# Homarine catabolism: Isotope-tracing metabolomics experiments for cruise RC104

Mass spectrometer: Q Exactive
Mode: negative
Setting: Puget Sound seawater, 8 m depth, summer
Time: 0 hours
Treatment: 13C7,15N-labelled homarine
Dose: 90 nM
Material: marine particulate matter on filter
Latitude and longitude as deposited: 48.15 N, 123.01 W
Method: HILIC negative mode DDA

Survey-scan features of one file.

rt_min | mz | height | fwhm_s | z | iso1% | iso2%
4.50 | 171.0667 | 5.4e4 | 13 | - | - | -
4.50 | 122.0348 | 5.2e4 | 12 | - | - | -
4.50 | 163.0616 | 4.9e4 | 27 | - | - | -
4.50 | 146.0712 | 4.2e4 | 9 | - | - | -
4.50 | 96.0554 | 4.1e4 | 37 | - | - | -
4.50 | 159.0666 | 3.9e4 | 12 | - | - | -
4.50 | 162.0663 | 3.4e4 | 21 | - | - | -
4.50 | 175.0616 | 3.1e4 | 12 | - | - | -
4.50 | 90.0084 | 2.7e4 | 7 | - | - | -
4.50 | 177.0773 | 2.6e4 | 35 | - | - | -
4.50 | 135.0665 | 2.6e4 | 27 | - | - | -
4.50 | 146.0348 | 2.4e4 | 6 | - | - | -
4.50 | 133.0396 | 2.3e4 | 9 | - | - | -
4.50 | 116.0242 | 2.2e4 | 26 | - | - | -
4.50 | 172.0620 | 2.1e4 | 9 | - | - | -
4.50 | 161.0457 | 1.7e4 | 10 | - | - | -
4.50 | 150.0298 | 1.7e4 | 33 | - | - | -
4.50 | 156.0556 | 1.7e4 | 57 | - | - | -
4.50 | 135.0552 | 1.6e4 | 13 | - | - | -
4.50 | 200.0933 | 1.5e4 | 23 | - | - | -
4.50 | 152.0454 | 1.3e4 | 63 | - | - | -
4.50 | 474.2850 | 1.3e4 | 30 | - | - | -
4.53 | 136.0505 | 6.9e4 | 19 | - | - | -
4.53 | 108.0554 | 3.1e4 | 13 | - | - | -
4.53 | 189.0773 | 2.3e4 | 8 | - | - | -
4.53 | 165.0772 | 2.2e4 | 11 | - | - | -
4.53 | 198.0779 | 2.1e4 | 23 | - | - | -
4.53 | 78.9655 | 1.2e4 | 17 | - | - | -
4.55 | 87.0074 | 6.3e4 | 23 | - | - | -
4.55 | 138.9404 | 1.6e4 | 49 | - | - | -
4.55 | 94.0285 | 1.5e4 | 38 | - | - | -
4.57 | 61.1150 | 8.5e4 | 17 | - | - | -
4.57 | 211.2786 | 4.5e4 | 22 | - | - | -
4.57 | 112.9843 | 1.5e4 | 37 | - | - | -
4.59 | 168.0492 | 2.5e4 | 91 | - | - | -
4.59 | 72.9918 | 1.9e4 | 22 | - | - | -
4.59 | 132.0191 | 1.6e4 | 44 | - | - | -
4.59 | 187.0240 | 1.1e4 | 22 | - | - | -
4.61 | 172.9569 | 3.8e4 | 130 | - | - | -
4.61 | 121.0282 | 2.3e4 | 21 | - | - | -
4.61 | 158.9553 | 1.7e4 | 61 | - | - | -
4.61 | 164.0013 | 1.1e4 | 27 | - | - | -
4.64 | 207.0867 | 1.7e4 | 15 | - | - | -
4.64 | 188.0918 | 1.7e4 | 26 | - | - | -
4.64 | 235.9531 | 1.4e4 | 14 | - | - | -
4.64 | 115.0056 | 1.2e4 | 12 | - | - | -
4.66 | 152.0376 | 3.8e4 | 35 | - | - | -
4.66 | 139.0059 | 1.4e4 | 21 | - | - | -
4.66 | 117.0544 | 1.3e4 | 45 | - | - | -
4.68 | 61.0204 | 1.1e4 | 10 | - | - | -
4.70 | 61.1149 | 8.2e4 | 8 | - | - | -
4.70 | 115.0388 | 5.3e4 | 51 | - | - | -
4.70 | 212.0173 | 3.6e4 | 11 | - | - | -
4.70 | 161.0823 | 1.6e4 | 63 | - | - | -
4.70 | 103.9976 | 1.3e4 | 123 | - | - | -
4.70 | 222.9141 | 1.2e4 | 28 | - | - | -
4.72 | 126.9038 | 1.4e4 | 18 | - | - | -
4.72 | 61.0017 | 1.4e4 | 17 | - | - | -
4.72 | 100.0027 | 1.3e4 | 30 | - | - | -
4.74 | 131.0350 | 3.2e4 | 11 | - | - | -
4.74 | 76.9867 | 1.8e4 | 20 | - | - | -
4.76 | 212.1309 | 3.9e4 | 39 | - | - | -
4.76 | 212.0184 | 2.5e4 | 5 | - | - | -
4.76 | 117.0908 | 1.8e4 | 29 | - | - | -
4.76 | 149.0597 | 1.7e4 | 29 | - | - | -
4.76 | 61.0261 | 1.5e4 | 12 | - | - | -
4.76 | 182.9304 | 1.2e4 | 31 | - | - | -
4.76 | 114.9005 | 1.2e4 | 33 | - | - | -
4.76 | 124.0004 | 1.2e4 | 61 | - | - | -
4.79 | 312.9014 | 1.3e4 | 8 | - | - | -
4.81 | 61.0167 | 5.9e4 | 7 | - | - | -
4.81 | 248.9729 | 1.9e4 | 153 | - | - | -
4.83 | 121.0282 | 2.4e4 | 15 | - | - | -
4.83 | 265.1572 | 1.8e4 | 23 | - | - | -
4.85 | 61.0051 | 1.5e4 | 23 | - | - | -
4.85 | 212.3614 | 1.4e4 | 16 | - | - | -
4.88 | 61.1150 | 7.9e4 | 16 | - | - | -
4.88 | 211.2789 | 4.9e4 | 22 | - | - | -
4.88 | 108.9952 | 2.0e4 | 20 | - | - | -
4.88 | 76.9900 | 1.8e4 | 115 | - | - | -
4.88 | 95.9844 | 1.3e4 | 33 | - | - | -
4.90 | 111.0551 | 4.0e4 | 8 | - | - | -
4.90 | 107.0489 | 1.2e4 | 6 | - | - | -
4.90 | 99.0074 | 1.2e4 | 91 | - | - | -
4.91 | 92.0241 | 7.9e4 | 13 | - | - | -
4.91 | 65.0132 | 5.7e4 | 6 | - | - | -
4.91 | 136.0504 | 5.7e4 | 8 | - | - | -
4.91 | 121.0507 | 4.9e4 | 17 | - | - | -
4.91 | 108.0554 | 3.4e4 | 9 | - | - | -
4.93 | 130.0398 | 7.3e4 | 8 | - | - | -
4.93 | 157.0509 | 5.3e4 | 10 | - | - | -
4.93 | 159.0666 | 4.9e4 | 5 | - | - | -
4.93 | 131.0351 | 4.7e4 | 8 | - | - | -
4.93 | 147.0665 | 4.6e4 | 9 | - | - | -
4.93 | 163.0615 | 3.9e4 | 12 | - | - | -
4.93 | 96.0554 | 3.6e4 | 17 | - | - | -
4.93 | 175.0616 | 2.5e4 | 61 | - | - | -
4.93 | 173.0823 | 2.2e4 | 26 | - | - | -
4.93 | 66.0084 | 2.2e4 | 9 | - | - | -
4.93 | 119.0602 | 2.1e4 | 12 | - | - | -
4.93 | 172.0619 | 2.0e4 | 14 | - | - | -
4.93 | 90.0084 | 1.8e4 | 17 | - | - | -
4.93 | 154.9463 | 1.8e4 | 60 | - | - | -
4.93 | 110.0428 | 1.8e4 | 11 | - | - | -
4.93 | 119.0238 | 1.5e4 | 12 | - | - | -
4.93 | 135.0552 | 1.5e4 | 13 | - | - | -
4.93 | 133.0395 | 1.5e4 | 22 | - | - | -
4.93 | 212.1230 | 1.5e4 | 104 | - | - | -
4.93 | 146.0349 | 1.4e4 | 21 | - | - | -
4.93 | 173.0457 | 1.3e4 | 10 | - | - | -
4.93 | 89.0132 | 1.2e4 | 12 | - | - | -
4.93 | 123.0187 | 1.2e4 | 14 | - | - | -
4.93 | 99.9245 | 1.2e4 | 30 | - | - | -
4.93 | 190.0725 | 1.2e4 | 11 | - | - | -
4.96 | 103.9189 | 1.6e4 | 19 | - | - | -
4.96 | 272.0184 | 1.4e4 | 58 | - | - | -
4.98 | 61.0169 | 4.5e4 | 12 | - | - | -
4.98 | 236.1243 | 1.3e4 | 9 | - | - | -
5.00 | 71.0125 | 1.5e4 | 30 | - | - | -
5.00 | 98.9325 | 1.3e4 | 13 | - | - | -
5.00 | 178.8410 | 1.2e4 | 16 | - | - | -
5.05 | 135.0494 | 1.4e4 | 33 | - | - | -
5.05 | 294.1789 | 1.2e4 | 16 | - | - | -
5.07 | 211.0664 | 1.4e4 | 21 | - | - | -
5.07 | 114.9346 | 1.3e4 | 19 | - | - | -
5.09 | 107.0431 | 7.1e4 | 5 | - | - | -
5.09 | 133.0508 | 5.0e4 | 4 | - | - | -
5.09 | 131.0351 | 4.2e4 | 11 | - | - | -
5.09 | 108.0384 | 1.3e4 | 17 | - | - | -
5.12 | 62.9992 | 1.2e4 | 13 | - | - | -
5.14 | 93.0000 | 2.9e4 | 20 | - | - | -
5.14 | 157.0860 | 1.2e4 | 18 | - | - | -
5.18 | 126.9038 | 6.0e4 | 20 | - | - | -
5.18 | 94.9735 | 1.2e4 | 9 | - | - | -
5.20 | 61.1150 | 6.7e4 | 11 | - | - | -
5.20 | 74.0234 | 2.1e4 | 8 | - | - | -
5.20 | 236.1243 | 1.6e4 | 16 | - | - | -
5.20 | 265.1571 | 1.2e4 | 17 | - | - | -
5.22 | 61.9921 | 1.2e4 | 6 | - | - | -
5.24 | 228.0694 | 1.6e4 | 46 | - | - | -
5.26 | 61.0166 | 5.9e4 | 7 | - | - | -
5.26 | 101.9796 | 3.3e4 | 75 | - | - | -
5.26 | 135.0347 | 1.2e4 | 42 | - | - | -
5.26 | 152.0455 | 1.2e4 | 25 | - | - | -
5.29 | 129.0181 | 2.8e4 | 24 | - | - | -
5.29 | 197.0422 | 1.5e4 | 17 | - | - | -
5.29 | 116.0242 | 1.3e4 | 10 | - | - | -
5.29 | 61.0053 | 1.2e4 | 28 | - | - | -
5.31 | 61.0359 | 3.3e4 | 15 | - | - | -
5.31 | 171.0191 | 1.6e4 | 26 | - | - | -
5.31 | 212.3614 | 1.3e4 | 21 | - | - | -
5.31 | 251.0315 | 1.2e4 | 17 | - | - | -
5.31 | 186.9577 | 1.2e4 | 27 | - | - | -
5.33 | 207.0658 | 4.5e4 | 56 | - | - | -
5.33 | 207.9444 | 2.1e4 | 54 | - | - | -
5.33 | 61.0035 | 1.5e4 | 76 | - | - | -
5.36 | 243.8989 | 2.5e4 | 11 | - | - | -
5.36 | 164.9630 | 1.9e4 | 40 | - | - | -
5.36 | 211.7865 | 1.3e4 | 33 | - | - | -
5.36 | 148.9692 | 1.1e4 | 8 | - | - | -
5.38 | 63.9912 | 4.7e4 | 49 | - | - | -
5.38 | 252.9299 | 1.8e4 | 49 | - | - | -
5.38 | 160.9532 | 1.3e4 | 48 | - | - | -
5.38 | 253.0828 | 1.2e4 | 20 | - | - | -
5.38 | 158.9553 | 1.2e4 | 34 | - | - | -
5.40 | 61.0167 | 6.0e4 | 10 | - | - | -
5.40 | 62.9841 | 2.5e4 | 47 | - | - | -
5.40 | 231.9429 | 1.6e4 | 23 | - | - | -
5.42 | 127.0501 | 1.5e4 | 32 | - | - | -
5.42 | 297.1528 | 1.2e4 | 13 | - | - | -
5.45 | 167.9516 | 1.7e4 | 41 | - | - | -
5.47 | 61.0030 | 1.7e4 | 26 | - | - | -
5.47 | 61.9781 | 1.3e4 | 23 | - | - | -
5.50 | 121.0283 | 2.3e4 | 43 | - | - | -
5.50 | 292.9228 | 1.3e4 | 27 | - | - | -
5.52 | 121.0507 | 7.8e4 | 8 | - | - | -
5.52 | 122.0347 | 4.6e4 | 11 | - | - | -
5.52 | 211.2780 | 4.4e4 | 12 | - | - | -
5.52 | 177.0773 | 2.5e4 | 8 | - | - | -
5.52 | 149.0458 | 2.0e4 | 38 | - | - | -
5.52 | 157.0106 | 1.5e4 | 14 | - | - | -
5.52 | 265.1574 | 1.4e4 | 15 | - | - | -
5.52 | 113.0344 | 1.2e4 | 46 | - | - | -
5.54 | 112.0503 | 1.8e4 | 27 | - | - | -
5.56 | 135.0665 | 1.8e4 | 8 | - | - | -
5.56 | 132.0191 | 1.1e4 | 20 | - | - | -
5.58 | 135.0347 | 1.3e4 | 27 | - | - | -
5.61 | 219.0502 | 1.7e4 | 34 | - | - | -
5.61 | 273.9167 | 1.3e4 | 13 | - | - | -
5.65 | 82.0285 | 7.8e4 | 17 | - | - | -
5.65 | 150.0662 | 4.6e4 | 24 | - | - | -
5.65 | 68.0128 | 4.3e4 | 17 | - | - | -
5.65 | 212.0182 | 3.2e4 | 15 | - | - | -
5.65 | 114.0184 | 3.2e4 | 19 | - | - | -
5.65 | 134.0712 | 2.9e4 | 16 | - | - | -
5.65 | 76.9867 | 2.7e4 | 13 | - | - | -
5.65 | 74.0234 | 1.6e4 | 33 | - | - | -
5.65 | 69.0081 | 1.6e4 | 8 | - | - | -
5.65 | 138.0297 | 1.2e4 | 12 | - | - | -
5.68 | 61.0167 | 6.3e4 | 12 | - | - | -
5.68 | 110.0347 | 4.6e4 | 24 | - | - | -
5.70 | 107.0431 | 8.2e4 | 11 | - | - | -
5.70 | 131.0350 | 6.1e4 | 5 | - | - | -
5.70 | 118.0398 | 5.7e4 | 9 | - | - | -
5.70 | 133.0508 | 5.5e4 | 16 | - | - | -
5.70 | 147.0665 | 5.0e4 | 9 | - | - | -
5.70 | 96.0554 | 4.0e4 | 8 | - | - | -
5.70 | 186.0776 | 3.8e4 | 13 | - | - | -
5.70 | 108.0554 | 2.8e4 | 9 | - | - | -
5.70 | 144.0556 | 2.7e4 | 8 | - | - | -
5.70 | 116.0241 | 2.1e4 | 19 | - | - | -
5.70 | 119.0602 | 2.1e4 | 8 | - | - | -
5.70 | 90.0084 | 2.0e4 | 8 | - | - | -
5.70 | 161.0822 | 2.0e4 | 13 | - | - | -
5.70 | 165.0772 | 1.9e4 | 27 | - | - | -
5.70 | 135.0552 | 1.7e4 | 13 | - | - | -
5.70 | 133.0589 | 1.6e4 | 13 | - | - | -
5.70 | 156.0557 | 1.5e4 | 15 | - | - | -
5.70 | 160.0506 | 1.4e4 | 17 | - | - | -
5.70 | 103.9976 | 1.3e4 | 24 | - | - | -
5.72 | 93.9717 | 1.6e4 | 26 | - | - | -
5.74 | 111.0551 | 5.2e4 | 26 | - | - | -
5.74 | 163.0615 | 3.4e4 | 11 | - | - | -
5.74 | 198.0778 | 1.9e4 | 19 | - | - | -
5.76 | 211.2789 | 5.4e4 | 40 | - | - | -
5.76 | 61.0256 | 2.1e4 | 35 | - | - | -
5.76 | 158.9553 | 1.1e4 | 21 | - | - | -
5.79 | 235.9531 | 1.9e4 | 103 | - | - | -
5.79 | 160.9532 | 1.2e4 | 20 | - | - | -
5.79 | 142.0498 | 1.2e4 | 35 | - | - | -
5.79 | 85.9983 | 1.2e4 | 24 | - | - | -
5.81 | 61.0165 | 5.2e4 | 7 | - | - | -
5.81 | 117.0908 | 1.2e4 | 47 | - | - | -
5.83 | 152.0376 | 4.4e4 | 18 | - | - | -
5.83 | 121.0282 | 2.0e4 | 12 | - | - | -
5.85 | 212.0253 | 1.5e4 | 88 | - | - | -
5.85 | 211.0665 | 1.4e4 | 23 | - | - | -
5.90 | 297.1528 | 1.3e4 | 25 | - | - | -
5.90 | 184.0065 | 1.2e4 | 19 | - | - | -
5.92 | 61.1150 | 8.3e4 | 21 | - | - | -
5.92 | 61.0168 | 5.9e4 | 12 | - | - | -
5.92 | 77.9683 | 1.3e4 | 11 | - | - | -
5.92 | 95.9843 | 1.3e4 | 20 | - | - | -
5.94 | 141.0002 | 7.5e4 | 11 | - | - | -
5.97 | 90.0084 | 1.6e4 | 19 | - | - | -
5.97 | 61.9780 | 1.4e4 | 21 | - | - | -
5.99 | 61.0360 | 4.0e4 | 40 | - | - | -
5.99 | 71.0125 | 2.0e4 | 28 | - | - | -
5.99 | 61.0139 | 1.8e4 | 40 | - | - | -
6.01 | 159.8858 | 1.6e4 | 28 | - | - | -
6.01 | 265.1572 | 1.5e4 | 40 | - | - | -
6.01 | 119.0602 | 1.3e4 | 27 | - | - | -
6.05 | 61.1149 | 7.7e4 | 5 | - | - | -
6.05 | 94.0285 | 1.4e4 | 27 | - | - | -
6.05 | 123.6743 | 1.2e4 | 44 | - | - | -
6.08 | 91.0387 | 3.3e4 | 20 | - | - | -
6.08 | 135.0552 | 1.2e4 | 10 | - | - | -
6.12 | 198.0778 | 1.5e4 | 15 | - | - | -
6.12 | 157.0860 | 1.3e4 | 12 | - | - | -
6.15 | 212.1323 | 4.0e4 | 20 | - | - | -
6.15 | 61.0037 | 1.5e4 | 10 | - | - | -
6.15 | 198.9537 | 1.2e4 | 9 | - | - | -
6.17 | 61.0162 | 3.5e4 | 12 | - | - | -
6.19 | 355.1872 | 1.8e4 | 43 | - | - | -
6.19 | 144.0598 | 1.3e4 | 16 | - | - | -
6.19 | 132.0191 | 1.2e4 | 19 | - | - | -
6.19 | 173.0824 | 1.1e4 | 7 | - | - | -
6.21 | 134.8649 | 1.2e4 | 12 | - | - | -
6.24 | 194.0301 | 2.6e4 | 28 | - | - | -
6.24 | 243.0618 | 2.1e4 | 33 | - | - | -
6.24 | 216.0249 | 1.8e4 | 30 | - | - | -
6.26 | 61.0167 | 8.0e4 | 8 | - | - | -
6.26 | 234.0230 | 2.0e4 | 30 | - | - | -
6.26 | 76.9867 | 1.8e4 | 13 | - | - | -
6.26 | 173.0449 | 1.1e4 | 47 | - | - | -
6.28 | 61.0360 | 4.0e4 | 22 | - | - | -
6.28 | 95.9844 | 1.3e4 | 14 | - | - | -
6.30 | 111.0187 | 5.9e4 | 28 | - | - | -
6.32 | 157.0148 | 7.1e4 | 140 | - | - | -
6.32 | 61.1148 | 6.7e4 | 5 | - | - | -
6.32 | 131.0351 | 3.2e4 | 17 | - | - | -
6.32 | 306.0577 | 3.2e4 | 28 | - | - | -
6.34 | 164.0343 | 1.5e4 | 34 | - | - | -
6.34 | 236.1244 | 1.5e4 | 18 | - | - | -
6.34 | 107.0367 | 1.2e4 | 21 | - | - | -
6.37 | 211.2787 | 4.8e4 | 12 | - | - | -
6.37 | 146.0349 | 1.3e4 | 20 | - | - | -
6.43 | 178.8143 | 1.6e4 | 15 | - | - | -
6.43 | 150.0298 | 1.3e4 | 10 | - | - | -
6.43 | 171.0190 | 1.2e4 | 10 | - | - | -
6.46 | 61.0117 | 1.7e4 | 75 | - | - | -
6.47 | 61.0259 | 1.7e4 | 34 | - | - | -
6.50 | 98.0347 | 1.5e4 | 40 | - | - | -
6.50 | 123.0187 | 1.5e4 | 45 | - | - | -
6.52 | 103.9976 | 1.9e4 | 42 | - | - | -
6.52 | 294.1789 | 1.4e4 | 13 | - | - | -
6.54 | 92.0241 | 7.2e4 | 7 | - | - | -
6.54 | 179.9575 | 2.1e4 | 19 | - | - | -
6.56 | 101.0595 | 5.3e4 | 284 | - | - | -
6.56 | 133.0507 | 4.9e4 | 20 | - | - | -
6.56 | 119.0602 | 2.8e4 | 5 | - | - | -
6.56 | 149.0458 | 2.1e4 | 26 | - | - | -
6.56 | 89.0132 | 1.4e4 | 17 | - | - | -
6.56 | 161.0823 | 1.4e4 | 17 | - | - | -
6.59 | 79.9560 | 2.4e4 | 24 | - | - | -
6.59 | 121.0282 | 2.3e4 | 14 | - | - | -
6.59 | 170.9958 | 1.2e4 | 12 | - | - | -
6.60 | 111.0551 | 6.9e4 | 41 | - | - | -
6.60 | 68.0129 | 5.6e4 | 25 | - | - | -
6.60 | 122.0347 | 5.1e4 | 23 | - | - | -
6.60 | 138.0661 | 4.7e4 | 14 | - | - | -
6.60 | 188.9385 | 4.0e4 | 51 | - | - | -
6.60 | 108.0190 | 3.7e4 | 5 | - | - | -
6.60 | 134.0712 | 3.5e4 | 13 | - | - | -
6.60 | 66.0084 | 3.5e4 | 7 | - | - | -
6.60 | 114.0184 | 2.9e4 | 28 | - | - | -
6.60 | 76.9867 | 2.5e4 | 8 | - | - | -
6.60 | 198.0779 | 2.2e4 | 8 | - | - | -
6.60 | 90.0084 | 1.9e4 | 14 | - | - | -
6.60 | 187.0615 | 1.8e4 | 14 | - | - | -
6.60 | 162.0775 | 1.8e4 | 7 | - | - | -
6.60 | 110.0428 | 1.7e4 | 26 | - | - | -
6.60 | 104.0241 | 1.7e4 | 12 | - | - | -
6.60 | 127.0501 | 1.7e4 | 29 | - | - | -
6.60 | 161.0459 | 1.5e4 | 46 | - | - | -
6.60 | 134.9721 | 1.5e4 | 18 | - | - | -
6.60 | 152.0454 | 1.5e4 | 9 | - | - | -
6.60 | 139.9165 | 1.4e4 | 13 | - | - | -
6.60 | 112.0503 | 1.1e4 | 18 | - | - | -
6.60 | 61.0078 | 1.1e4 | 6 | - | - | -
6.63 | 211.0619 | 1.1e4 | 12 | - | - | -
6.65 | 164.0707 | 5.1e4 | 30 | - | - | -
6.65 | 160.9532 | 1.2e4 | 12 | - | - | -
6.67 | 121.0283 | 2.6e4 | 19 | - | - | -
6.67 | 172.1210 | 1.8e4 | 16 | - | - | -
6.67 | 61.0041 | 1.4e4 | 13 | - | - | -
6.67 | 184.0065 | 1.2e4 | 9 | - | - | -
6.67 | 134.9595 | 1.2e4 | 17 | - | - | -
6.69 | 212.8741 | 5.2e4 | 9 | - | - | -
6.69 | 211.2792 | 5.2e4 | 9 | - | - | -
6.69 | 80.9155 | 3.2e4 | 46 | - | - | -
6.69 | 95.9844 | 1.2e4 | 34 | - | - | -
6.72 | 141.0002 | 7.9e4 | 59 | - | - | -
6.72 | 212.0252 | 1.5e4 | 68 | - | - | -
6.72 | 92.0322 | 1.2e4 | 13 | - | - | -
6.72 | 100.0027 | 1.2e4 | 24 | - | - | -
6.74 | 212.3618 | 1.9e4 | 46 | - | - | -
6.74 | 94.0034 | 1.7e4 | 19 | - | - | -
6.74 | 154.9464 | 1.2e4 | 25 | - | - | -
6.78 | 146.0713 | 2.5e4 | 7 | - | - | -
6.78 | 198.0780 | 2.0e4 | 7 | - | - | -
6.81 | 131.0351 | 3.9e4 | 11 | - | - | -
6.81 | 211.9118 | 3.4e4 | 14 | - | - | -
6.81 | 96.0078 | 2.6e4 | 22 | - | - | -
6.81 | 212.2357 | 2.1e4 | 12 | - | - | -
6.81 | 212.1230 | 1.9e4 | 38 | - | - | -
6.81 | 158.9553 | 1.4e4 | 37 | - | - | -
6.81 | 157.0859 | 1.2e4 | 17 | - | - | -
6.83 | 61.0169 | 8.4e4 | 7 | - | - | -
6.83 | 113.0344 | 1.6e4 | 50 | - | - | -
6.83 | 212.0320 | 1.2e4 | 14 | - | - | -
6.83 | 212.0265 | 1.1e4 | 7 | - | - | -
6.86 | 76.9900 | 4.0e4 | 27 | - | - | -
6.86 | 135.0300 | 3.6e4 | 13 | - | - | -
6.86 | 222.9142 | 2.0e4 | 37 | - | - | -
6.86 | 115.0038 | 1.2e4 | 18 | - | - | -
6.86 | 244.9054 | 1.2e4 | 15 | - | - | -
6.89 | 246.9294 | 3.7e4 | 56 | - | - | -
6.89 | 104.9268 | 2.3e4 | 25 | - | - | -
6.89 | 204.9124 | 2.0e4 | 61 | - | - | -
6.89 | 211.0664 | 1.5e4 | 14 | - | - | -
6.91 | 212.1309 | 4.5e4 | 34 | - | - | -
6.91 | 172.9570 | 3.5e4 | 129 | - | - | -
6.91 | 118.9408 | 1.6e4 | 50 | - | - | -
6.91 | 211.7863 | 1.5e4 | 52 | - | - | -
6.91 | 99.9245 | 1.2e4 | 74 | - | - | -
6.93 | 161.0823 | 1.7e4 | 7 | - | - | -
6.93 | 119.0238 | 1.5e4 | 7 | - | - | -
6.93 | 61.0201 | 1.3e4 | 31 | - | - | -
6.93 | 160.9533 | 1.3e4 | 19 | - | - | -
6.93 | 123.6518 | 1.1e4 | 18 | - | - | -
6.95 | 131.0351 | 7.9e4 | 5 | - | - | -
6.95 | 123.0551 | 7.7e4 | 32 | - | - | -
6.95 | 118.0398 | 7.1e4 | 5 | - | - | -
6.95 | 148.0505 | 6.1e4 | 9 | - | - | -
6.95 | 171.0667 | 5.3e4 | 8 | - | - | -
6.95 | 157.0509 | 4.8e4 | 7 | - | - | -
6.95 | 147.0665 | 4.1e4 | 9 | - | - | -
6.95 | 96.0554 | 4.0e4 | 10 | - | - | -
6.95 | 93.0081 | 3.7e4 | 17 | - | - | -
6.95 | 159.0667 | 3.5e4 | 8 | - | - | -
6.95 | 144.0556 | 3.2e4 | 7 | - | - | -
6.95 | 137.0345 | 3.2e4 | 8 | - | - | -
6.95 | 162.0662 | 3.2e4 | 10 | - | - | -
6.95 | 140.9852 | 3.1e4 | 21 | - | - | -
6.95 | 121.0395 | 2.9e4 | 18 | - | - | -
6.95 | 149.0458 | 2.1e4 | 29 | - | - | -
6.95 | 135.0665 | 2.1e4 | 9 | - | - | -
6.95 | 123.0188 | 1.9e4 | 14 | - | - | -
6.95 | 225.0887 | 1.9e4 | 16 | - | - | -
